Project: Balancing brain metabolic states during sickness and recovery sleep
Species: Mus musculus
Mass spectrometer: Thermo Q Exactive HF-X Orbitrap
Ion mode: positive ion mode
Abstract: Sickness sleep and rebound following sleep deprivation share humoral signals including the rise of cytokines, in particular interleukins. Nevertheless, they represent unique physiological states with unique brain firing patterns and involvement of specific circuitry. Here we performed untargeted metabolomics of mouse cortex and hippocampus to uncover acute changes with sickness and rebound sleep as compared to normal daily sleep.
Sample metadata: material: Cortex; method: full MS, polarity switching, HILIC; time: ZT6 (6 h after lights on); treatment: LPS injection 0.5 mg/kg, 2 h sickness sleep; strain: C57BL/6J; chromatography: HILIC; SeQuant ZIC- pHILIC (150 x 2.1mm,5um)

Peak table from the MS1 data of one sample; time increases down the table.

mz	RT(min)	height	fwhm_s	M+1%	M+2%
372.1854	3.34	3.4e5	12	-	-
212.1192	3.34	3.2e5	11	-	-
171.0761	3.38	6.3e5	27	-	-
194.0842	3.40	4.9e6	18	-	-
663.4516	3.40	3.8e5	112	-	-
489.3964	3.40	3.8e5	109	-	-
113.0343	3.42	1.2e6	11	-	-
212.1004	3.42	4.7e5	75	-	-
150.1122	3.44	4.0e5	43	-	-
85.0758	3.46	1.4e6	4	-	-
103.0863	3.46	4.1e5	7	-	-
172.2055	3.48	7.2e5	13	-	-
212.0693	3.48	3.4e5	15	-	-
212.0980	3.49	1.1e6	4	-	-
283.1280	3.55	4.3e5	19	-	-
162.0757	3.57	7.3e5	31	-	-
144.0652	3.57	5.4e5	26	-	-
212.1191	3.57	2.9e5	13	-	-
114.0660	3.63	2.7e6	16	-	-
85.0758	3.63	1.3e6	4	-	-
103.0864	3.63	5.2e5	4	-	-
180.0321	3.63	4.2e5	12	-	-
396.0806	3.63	4.0e5	16	-	-
379.0541	3.63	2.9e5	15	-	-
194.0842	3.68	4.6e6	10	-	-
517.4277	3.68	7.0e5	112	-	-
253.1274	3.68	3.6e5	12	-	-
118.0860	3.70	4.3e6	12	-	-
171.1124	3.70	3.9e6	17	-	-
217.1065	3.70	3.2e6	344	-	-
85.0758	3.70	1.0e6	4	-	-
245.1489	3.70	5.6e5	22	-	-
212.0694	3.70	3.3e5	19	-	-
132.0652	3.74	5.7e5	14	-	-
114.0547	3.76	5.1e5	25	-	-
151.1114	3.76	4.1e5	258	-	-
223.0959	3.78	9.9e5	339	-	-
158.0809	3.78	2.9e5	62	-	-
212.0898	3.81	6.4e5	22	-	-
139.0499	3.83	1.4e6	7	-	-
85.0758	3.85	2.0e6	5	-	-
110.0710	3.85	8.0e5	5	-	-
232.1537	3.87	3.9e6	19	11	-
268.0652	3.91	9.3e5	7	15	-
107.0700	3.91	5.7e5	331	-	-
212.0888	3.91	4.3e5	46	-	-
159.0761	3.91	3.1e5	10	-	-
125.0707	3.93	4.9e6	56	-	-
139.0499	3.93	3.0e6	11	8	-
112.0866	3.93	1.0e6	13	-	-
103.0863	3.93	9.6e5	8	-	-
76.0391	3.93	8.8e5	5	-	-
136.0741	3.93	4.6e5	7	-	-
163.0750	3.93	3.9e5	63	-	-
87.0551	3.93	3.8e5	16	-	-
101.0343	3.93	3.1e5	11	-	-
141.0655	3.94	2.8e6	17	8	4
332.3300	3.94	3.0e5	39	-	-
153.0907	3.94	2.7e5	97	-	-
119.0349	3.96	9.1e5	7	-	-
195.0874	3.96	6.0e5	31	-	-
67.2752	3.96	4.8e5	10	-	-
136.0865	3.96	4.5e5	8	-	-
149.0819	3.96	3.8e5	7	-	-
179.0923	3.96	3.6e5	10	-	-
128.0815	3.96	3.2e5	12	-	-
165.0767	3.96	3.2e5	10	-	-
123.0662	3.96	3.1e5	11	-	-
111.0802	3.96	3.0e5	62	-	-
104.0703	3.98	5.4e6	3	-	-
79.0210	3.98	5.0e5	214	-	-
419.1297	3.98	4.6e5	20	-	-
134.0445	3.98	3.5e5	72	-	-
160.1328	3.98	2.7e5	30	-	-
268.1368	4.00	1.8e6	12	14	-
95.0602	4.00	5.0e5	19	-	-
141.0907	4.00	3.8e5	63	-	-
271.5974	4.00	3.0e5	17	-	-
104.0703	4.02	5.5e6	6	-	-
194.0841	4.02	5.2e6	20	-	-
268.0945	4.02	5.2e6	8	-	-
268.0684	4.02	4.3e6	9	11	-
268.0911	4.02	1.9e6	15	-	-
98.0710	4.02	1.7e6	15	-	-
268.0891	4.02	1.3e6	9	-	-
543.1848	4.02	1.1e6	13	-	-
136.0583	4.02	1.0e6	9	-	-
67.2754	4.02	8.6e5	8	-	-
268.0839	4.02	7.9e5	8	-	-
122.0710	4.02	4.8e5	10	-	-
97.0758	4.02	4.5e5	17	-	-
136.0565	4.02	4.3e5	19	-	-
212.0696	4.02	3.9e5	21	-	-
117.0907	4.02	3.2e5	189	-	-
294.0995	4.04	1.9e6	19	-	-
268.1165	4.04	1.3e6	17	-	-
268.1272	4.04	9.0e5	8	-	-
268.0767	4.04	7.3e5	16	-	-
136.0571	4.04	5.8e5	17	-	-
481.1859	4.04	4.9e5	18	-	-
